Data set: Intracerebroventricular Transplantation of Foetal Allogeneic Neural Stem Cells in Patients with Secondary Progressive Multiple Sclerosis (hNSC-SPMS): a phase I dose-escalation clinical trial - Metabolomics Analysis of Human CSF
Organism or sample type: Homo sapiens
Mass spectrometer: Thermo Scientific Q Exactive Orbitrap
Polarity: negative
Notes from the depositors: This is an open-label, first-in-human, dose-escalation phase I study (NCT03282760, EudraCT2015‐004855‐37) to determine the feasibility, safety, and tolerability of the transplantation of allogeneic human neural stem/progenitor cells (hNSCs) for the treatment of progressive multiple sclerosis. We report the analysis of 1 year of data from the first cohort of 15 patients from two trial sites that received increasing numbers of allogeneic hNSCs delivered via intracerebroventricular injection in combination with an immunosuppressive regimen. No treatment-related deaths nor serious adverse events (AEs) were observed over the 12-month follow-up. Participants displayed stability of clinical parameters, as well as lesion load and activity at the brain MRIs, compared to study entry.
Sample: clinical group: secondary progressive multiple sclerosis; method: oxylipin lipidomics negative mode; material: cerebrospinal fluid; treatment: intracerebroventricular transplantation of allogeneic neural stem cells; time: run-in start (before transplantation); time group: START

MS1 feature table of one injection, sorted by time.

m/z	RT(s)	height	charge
775.1482	334	4.6e4	1
641.1077	334	3.4e4	1
163.0605	334	2.9e4	-
561.0544	334	2.8e4	-
740.1221	334	2.3e4	1
761.1330	334	2.9e5	1
734.0962	334	1.6e5	1
446.0853	334	9.5e4	-
457.3174	334	6.0e4	1
759.1151	334	4.3e4	-
627.0560	334	3.4e4	-
525.0783	334	3.0e4	-
777.1834	334	2.2e4	-
611.1152	335	8.5e4	1
775.1836	335	3.8e4	-
760.1167	335	3.7e4	-
748.1468	335	3.7e4	1
747.1185	335	2.3e4	-
657.0472	335	9.1e4	1
489.2779	335	6.9e4	1
469.1613	335	2.5e4	-
625.1305	335	2.3e4	-
473.3058	335	2.2e4	-
127.0383	335	2.1e4	-
523.0616	335	7.6e4	1
667.5333	335	7.4e4	-
470.1979	335	5.7e4	-
143.0702	335	4.0e4	-
472.1604	335	3.5e4	-
269.2486	335	2.2e4	-
215.0922	335	2.0e4	-
464.2372	335	2.0e4	-
537.1141	336	3.2e5	1
375.0245	336	2.4e5	1
139.0059	336	1.2e5	-
573.0910	336	1.2e5	1
269.2124	336	9.8e4	-
509.0101	336	9.7e4	1
451.0582	336	8.6e4	-
407.2652	336	8.3e4	-
627.1465	336	8.0e4	-
421.0301	336	7.6e4	-
429.1954	336	6.4e4	-
515.0517	336	6.2e4	1
583.1191	336	5.8e4	-
519.1032	336	5.1e4	1
145.0859	336	2.9e4	-
565.1085	336	2.8e4	-
285.2073	336	2.6e4	-
538.1847	336	2.3e4	-
725.0867	336	8.1e4	1
504.1511	336	7.5e4	-
728.0842	336	3.8e4	-
397.2359	336	2.9e4	-
303.2331	337	1.1e5	-
323.2205	337	1.0e5	-
253.2170	337	1.7e5	-
256.2362	337	1.4e5	-
378.2760	337	1.2e5	-
359.0838	337	3.5e5	-
112.9842	337	2.9e5	-
549.1311	337	2.5e5	-
339.0016	337	2.3e5	-
340.0016	337	1.1e5	-
643.0857	337	1.1e5	-
355.0232	337	1.1e5	-
633.0570	338	2.9e5	1
639.1281	338	2.8e5	-
461.3890	338	2.7e5	-
281.0158	338	2.7e5	-
550.1314	338	2.3e5	-
115.4047	338	2.2e5	-
120.8254	338	1.8e5	-
393.0704	338	1.8e5	-
208.9756	338	1.0e5	-
355.0327	338	9.7e4	-
120.9417	338	8.5e4	-
120.9595	338	8.2e4	-
301.0230	338	3.1e5	-
537.1336	338	3.0e5	1
431.1227	338	1.9e5	-
372.0489	338	1.1e5	-
339.0023	338	2.1e5	-
529.1039	338	1.8e5	-
112.9842	339	2.3e5	-
537.0778	339	1.4e5	-
495.0482	339	1.1e5	-
449.0442	339	2.6e5	-
491.0905	339	1.1e5	-
419.0517	339	5.2e4	-
112.9843	340	1.6e5	-
195.0143	340	6.5e4	-
725.0867	340	2.5e5	1
367.2641	341	9.2e4	-
418.9592	341	5.9e4	-
139.0058	341	1.2e5	-
509.0108	341	1.2e5	-
133.0678	341	9.2e4	-
761.1313	341	8.1e4	-
422.1908	341	6.2e4	-
375.0247	341	3.6e4	-
359.0839	341	3.4e5	1
699.1867	341	3.4e5	-
707.0764	341	3.3e5	1
433.1031	341	3.3e5	1
581.0499	341	2.7e5	1
672.1486	341	2.1e5	1
136.0466	341	2.0e5	-
285.0649	341	2.0e5	-
167.0192	341	1.8e5	-
164.8183	341	1.6e5	-
717.1064	341	1.5e5	1
165.2612	341	1.5e5	-
301.0410	341	1.3e5	-
734.0958	341	1.2e5	1
490.9979	341	1.1e5	-
241.0387	341	1.0e5	-
211.0458	341	1.0e5	-
243.0531	341	9.0e4	-
722.4614	341	7.7e4	-
243.0598	341	6.6e4	-
239.4454	341	4.8e4	-
700.1869	341	2.5e5	1
312.5016	341	1.6e5	-
745.1174	341	1.4e5	1
210.0659	341	1.2e5	-
499.3643	341	9.9e4	-
227.0215	341	9.8e4	-
150.9878	341	8.6e4	-
169.0337	341	8.5e4	-
711.0744	341	8.3e4	-
340.2034	341	5.8e4	-
206.9963	341	4.9e4	-
156.9801	341	3.7e4	-
749.0774	342	6.2e4	-
157.0108	342	2.5e4	-
781.0952	342	2.5e4	-
508.3148	343	2.9e4	-
314.6604	343	2.2e4	-
539.4321	343	4.0e4	-
379.2687	343	3.9e4	-
433.0288	343	2.3e4	-
475.1315	344	3.4e5	1
521.1371	344	2.0e5	1
613.0759	344	1.8e5	1
785.0544	344	1.3e5	1
432.0324	344	4.1e4	-
751.0762	344	3.1e4	-
523.0617	344	2.7e4	-
795.1479	344	2.4e5	1
378.2763	344	6.7e4	-
223.3763	344	2.8e4	-
162.8925	344	2.7e4	-
659.0272	345	2.2e5	1
669.1206	345	1.4e5	1
631.0790	345	3.4e4	-
127.0500	345	2.1e5	-
597.0806	345	1.3e5	1
716.1816	346	3.8e4	-
739.1920	346	3.7e4	-
725.1759	346	3.4e4	-
131.0602	346	2.2e4	-
714.0567	346	2.0e4	-
641.1071	346	3.5e5	1
701.1660	346	3.2e5	1
696.1470	346	2.3e5	1
423.0093	346	1.5e5	1
304.9644	346	1.5e5	-
699.1487	346	1.3e5	1
465.0565	346	1.3e5	1
695.1656	346	1.2e5	-
538.0963	346	1.2e5	-
771.1161	346	1.2e5	1
589.0701	346	1.2e5	1
710.1651	346	9.2e4	1
681.1508	346	6.9e4	-
132.0554	346	5.4e4	-
393.0172	346	5.4e4	-
389.0585	346	5.4e4	-
715.1826	346	4.2e4	-
642.0148	346	3.6e4	1
317.0187	346	2.7e4	-
713.0554	346	2.3e4	-
539.0929	346	1.4e5	1
347.0113	346	1.4e5	1
571.1110	346	1.2e5	1
463.0957	346	1.0e5	1
274.9720	346	5.1e4	-
414.9976	346	4.7e4	-
350.9696	346	4.5e4	-
705.1431	346	3.6e4	-
343.0524	346	2.3e4	-
682.1501	347	5.7e4	1
735.0637	347	5.6e4	1
415.0922	347	5.2e4	-
680.1544	347	4.2e4	-
301.0057	347	3.5e4	-
433.0116	347	2.8e4	-
746.1684	347	1.0e5	1
167.0192	347	9.4e4	-
210.0659	347	7.0e4	-
477.3432	347	4.8e4	-
391.0912	347	4.0e4	-
150.9878	347	3.9e4	-
593.4799	347	2.8e4	-
224.0314	347	2.1e5	-
773.2050	347	7.3e4	1
137.0264	347	5.5e4	-
641.0146	347	4.9e4	-
492.9954	347	4.8e4	-
169.0337	347	4.3e4	-
678.1255	347	4.0e4	-
581.0493	348	3.0e5	1
164.8182	348	9.6e4	-
165.2608	348	8.9e4	-
761.1314	348	3.5e4	1
136.0467	348	2.7e4	-
689.1481	348	2.2e4	-
734.0957	348	1.4e5	1
490.9975	348	1.4e5	-
639.1276	348	9.3e4	-
491.9979	348	7.5e4	-
758.1143	348	4.8e4	1
587.5081	348	4.5e4	-
323.2206	348	3.2e4	-
255.2328	348	3.2e5	1
403.3065	348	1.3e5	1
613.5422	348	8.0e4	-
595.4947	348	7.2e4	1
756.1154	348	6.7e4	-
755.1327	348	2.9e4	-
449.0607	348	2.9e4	-
447.0642	349	1.1e5	-
357.0140	349	9.9e4	-
283.2643	349	7.6e4	-
448.0647	349	5.9e4	-
685.1521	349	1.8e5	1
667.1417	349	1.5e5	1
565.1090	349	2.7e4	-
151.0695	349	2.5e4	-
299.0508	349	2.3e4	-
721.1274	349	8.4e4	1
725.1246	349	3.5e4	-
793.1690	350	2.1e5	1
797.1269	350	1.8e5	1
761.1504	350	1.6e5	1
715.1260	350	1.5e5	-
223.3752	350	5.3e4	-
239.4447	350	5.0e4	-
243.0531	350	4.9e4	-
731.1212	350	4.4e4	-
206.9964	350	3.2e4	-
733.1195	350	3.2e4	-
149.1983	350	2.3e4	-
625.1488	350	2.6e5	1
579.0700	350	1.7e5	1
716.1268	350	1.2e5	-
655.0673	350	1.0e5	1
463.0593	350	3.4e4	-
581.1046	350	6.4e4	1
657.1588	351	1.9e5	-
728.1102	351	2.3e4	-
391.0740	351	2.1e4	-
565.0169	351	3.4e4	-
713.0550	351	4.4e4	-
609.1536	351	3.5e4	-
222.6786	352	4.1e4	-
238.6720	352	3.8e4	-
141.0295	352	2.2e4	-
221.1040	352	2.5e4	-
779.1163	353	2.6e5	1
223.1447	353	2.5e4	-
283.2642	353	7.9e4	-
659.1578	353	3.3e4	-
721.1474	353	1.9e5	1
773.2063	353	7.3e4	1
766.2086	353	4.1e4	-
755.1940	353	3.5e4	-
579.1616	353	3.3e4	-
752.1942	354	9.3e4	1
767.2085	354	4.7e4	-
187.0978	354	3.2e4	-
563.1297	354	8.1e4	1
658.1594	354	7.5e4	-
492.0909	354	2.3e4	-
567.0884	354	3.4e5	1
653.0867	354	2.9e5	1
594.6318	354	5.6e4	-
591.6062	354	4.7e4	-
595.6360	354	3.7e4	-
713.1473	354	3.3e4	-
768.1893	354	3.1e4	-
140.0453	354	2.9e4	-
719.1495	355	2.3e5	1
668.1426	355	7.7e4	-
669.1440	355	5.6e4	-
727.1098	355	5.1e4	1
667.1419	355	1.1e5	-
769.1883	355	3.2e4	-
435.0821	355	2.6e4	-
196.1085	355	2.3e4	-
220.0723	356	2.3e4	-
201.0663	356	2.2e4	-
449.3125	356	5.5e4	-
114.0084	356	2.0e4	-
618.4775	357	5.1e4	-
127.0389	357	2.1e4	-
767.5323	357	3.1e4	-
226.1083	357	2.0e4	-
491.3594	358	7.1e4	1
182.0352	358	2.4e4	-
151.0614	358	2.3e4	-
741.5168	358	2.1e4	-
243.0886	358	2.2e4	-
781.5475	359	4.1e4	-
248.1041	359	2.1e4	-
189.0411	359	2.1e4	-
795.5634	359	4.8e4	-
473.3999	359	3.5e4	-
769.5474	359	3.2e4	-
122.0109	360	2.0e4	-
196.0720	360	2.4e4	-
159.0191	361	2.3e4	-
497.0929	361	3.5e4	-
141.0547	361	2.0e4	-
158.9857	362	2.6e4	-
141.0296	362	2.2e4	-
113.0231	362	2.1e4	-
275.1515	362	2.3e4	-
273.1358	362	2.3e4	-
119.0432	363	2.3e4	-
219.0771	363	2.2e4	-
220.0724	363	2.2e4	-
463.2339	364	2.3e4	-
691.5377	364	2.1e4	-
113.0231	364	2.2e4	-
174.0412	366	2.1e4	-
273.1358	366	2.2e4	-
170.1178	370	2.4e4	-
127.0390	371	2.6e4	-
263.1514	371	2.2e4	-
215.0093	372	2.0e4	-
233.1292	373	2.3e4	-
248.1041	374	2.0e4	-
205.0613	374	2.3e4	-
153.0295	375	2.2e4	-
148.0585	375	2.0e4	-
108.0078	376	2.2e4	-
258.1248	376	2.1e4	-
136.0756	377	2.0e4	-
155.0897	378	2.1e4	-
120.0272	379	2.2e4	-
198.0415	379	2.3e4	-
265.1558	380	2.2e4	-
213.1240	380	2.2e4	-
171.1017	380	2.1e4	-
140.0453	380	2.0e4	-
267.1353	380	2.0e4	-
162.8925	381	2.0e4	-
258.1354	381	2.2e4	-
189.0410	381	2.1e4	-
215.0569	382	2.1e4	-
163.0697	384	2.2e4	-
143.0478	385	2.3e4	-
117.0082	385	2.0e4	-
156.0194	386	2.2e4	-
213.1240	386	2.0e4	-
120.0272	389	2.2e4	-
226.1194	390	2.1e4	-
145.0586	390	2.1e4	-
154.0276	391	2.2e4	-
157.0861	392	2.2e4	-
270.1542	392	2.0e4	-
258.1354	392	2.1e4	-
209.0827	393	2.1e4	-
196.0511	393	2.0e4	-
219.0771	395	2.1e4	-
160.0616	395	2.2e4	-
225.0884	397	2.2e4	-
172.0383	397	2.0e4	-
189.0852	397	2.0e4	-
214.0618	397	2.1e4	-
248.1040	399	2.1e4	-
215.0570	402	2.0e4	-
155.0897	404	2.1e4	-
215.0094	406	2.4e4	-
201.0664	407	2.1e4	-
226.1193	407	2.1e4	-
224.1288	409	2.4e4	-
177.0410	417	2.2e4	-
